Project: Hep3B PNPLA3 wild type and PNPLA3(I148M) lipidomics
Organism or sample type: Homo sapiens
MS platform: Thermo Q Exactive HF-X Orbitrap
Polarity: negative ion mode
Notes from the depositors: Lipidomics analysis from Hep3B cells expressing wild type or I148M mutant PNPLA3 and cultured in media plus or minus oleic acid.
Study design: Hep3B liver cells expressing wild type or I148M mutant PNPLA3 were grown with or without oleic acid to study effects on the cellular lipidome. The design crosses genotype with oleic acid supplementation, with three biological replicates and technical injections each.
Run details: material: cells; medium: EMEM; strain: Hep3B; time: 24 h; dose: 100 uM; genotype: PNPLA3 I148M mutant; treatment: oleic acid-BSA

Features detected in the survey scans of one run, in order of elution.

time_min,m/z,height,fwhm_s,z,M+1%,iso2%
8.12,743.4874,2.5e5,17,1,55,17
8.12,705.5191,1.5e5,13,1,43,13
8.12,314.1121,6.8e4,87,-,-,-
8.13,901.5451,4.7e4,6,1,64,-
8.18,837.5286,6.8e4,7,1,54,-
8.19,228.9054,2.8e5,103,-,-,-
8.19,829.4875,5.1e4,6,1,42,-
8.21,805.5029,3.0e5,7,1,45,14
8.24,766.5249,4.6e4,11,-,-,-
8.25,843.5185,3.4e5,11,1,50,18
8.25,842.5557,9.6e4,20,1,47,-
8.25,866.5559,5.0e4,18,1,45,-
8.27,820.5193,6.6e4,12,-,-,-
8.27,802.5160,4.5e4,5,1,72,-
8.32,868.5704,6.2e4,32,1,54,-
8.32,862.5826,5.7e4,18,-,-,-
8.33,735.5296,5.0e4,9,1,59,-
8.33,861.4904,4.4e4,8,1,63,-
8.33,754.5029,4.2e4,10,-,-,-
8.36,690.4507,9.0e4,8,-,-,-
8.38,763.5610,1.5e5,15,1,41,14
8.38,820.5703,8.5e4,14,1,44,-
8.38,1082.6477,6.2e4,6,1,57,-
8.39,691.4556,1.0e5,15,1,41,-
8.39,214.4991,4.1e4,7,-,-,-
8.41,1269.7318,1.1e5,6,1,81,38
8.42,731.5346,1.1e5,22,-,-,-
8.45,780.5183,8.9e4,11,1,43,-
8.45,804.5185,6.0e4,10,-,-,-
8.47,731.4882,7.6e4,8,1,44,-
8.47,732.5387,4.7e4,23,-,-,-
8.48,520.3770,2.3e5,8,1,26,-
8.50,855.5031,2.1e5,5,1,48,-
8.50,797.5173,1.9e5,15,-,-,-
8.50,831.5170,4.7e4,7,-,-,-
8.51,1040.6377,2.2e5,7,1,74,20
8.51,764.4989,1.6e5,6,1,40,-
8.53,920.5957,1.3e5,7,1,63,21
8.53,945.2017,5.7e4,5,1,85,60
8.54,355.3217,8.1e4,6,1,24,-
8.57,761.5454,3.0e5,10,1,49,-
8.57,214.4945,5.0e4,13,-,-,-
8.59,708.4608,1.3e5,8,1,54,-
8.60,805.4877,1.8e5,6,1,49,-
8.63,522.3933,7.6e4,15,1,40,-
8.63,1370.7782,6.0e4,6,1,73,-
8.65,550.3877,4.2e4,5,-,-,-
8.66,743.4869,2.3e5,7,1,48,-
8.67,869.5336,2.8e5,7,1,56,26
8.67,901.5445,8.6e4,5,1,41,-
8.67,348.9539,6.5e4,42,-,-,-
8.67,221.8784,5.7e4,100,-,-,-
8.67,693.4714,5.0e4,7,-,-,-
8.69,219.8782,7.8e4,102,-,-,-
8.69,718.4744,7.5e4,13,-,-,-
8.69,212.9644,4.8e4,84,-,-,-
8.69,387.1026,4.7e4,13,-,-,-
8.71,271.0159,3.4e5,41,-,-,-
8.71,329.0325,1.7e5,105,-,-,-
8.71,594.4351,7.4e4,5,-,-,-
8.71,430.0688,6.1e4,31,-,-,-
8.71,861.4897,5.6e4,6,-,-,-
8.71,210.9687,5.3e4,101,-,-,-
8.72,666.4507,1.6e5,6,1,39,-
8.74,1167.6988,1.9e5,6,1,62,-
8.74,718.5741,1.7e5,27,-,-,-
8.74,610.4453,1.5e5,19,-,-,-
8.74,250.9643,5.8e4,17,-,-,-
8.74,280.9829,5.4e4,14,-,-,-
8.74,481.4627,5.0e4,9,-,-,-
8.75,815.5613,1.2e5,29,1,64,-
8.75,691.5553,7.6e4,22,1,52,-
8.75,216.8792,7.2e4,131,-,-,-
8.75,1134.6398,6.3e4,6,-,-,-
8.75,359.0706,4.7e4,18,-,-,-
8.75,530.3093,4.2e4,8,-,-,-
8.77,264.9343,8.2e4,33,-,-,-
8.77,757.5020,7.2e4,14,-,-,-
8.77,825.5372,7.2e4,11,-,-,-
8.77,784.4916,5.2e4,9,-,-,-
8.77,242.9944,5.2e4,29,-,-,-
8.80,275.0763,6.9e4,88,-,-,-
8.81,232.9863,2.0e5,103,-,-,-
8.81,337.3112,6.9e4,5,-,-,-
8.81,227.9815,5.9e4,14,-,-,-
8.83,743.6345,7.0e4,21,-,-,-
8.84,717.4715,1.8e5,7,-,-,-
8.84,764.6066,8.7e4,14,-,-,-
8.86,344.9787,7.6e4,6,-,-,-
8.86,297.2432,6.4e4,10,-,-,-
8.86,611.4484,5.8e4,12,-,-,-
8.87,904.6007,3.8e5,11,1,49,-
8.87,249.9635,2.6e5,57,-,-,-
8.87,1023.4792,2.0e5,10,1,57,-
8.87,816.6073,1.6e5,11,-,-,-
8.87,950.4787,1.3e5,7,-,-,-
8.87,1017.4621,1.3e5,12,1,67,-
8.87,819.1032,1.1e5,6,-,-,-
8.87,233.9301,6.5e4,12,-,-,-
8.89,811.5830,3.4e5,13,1,50,-
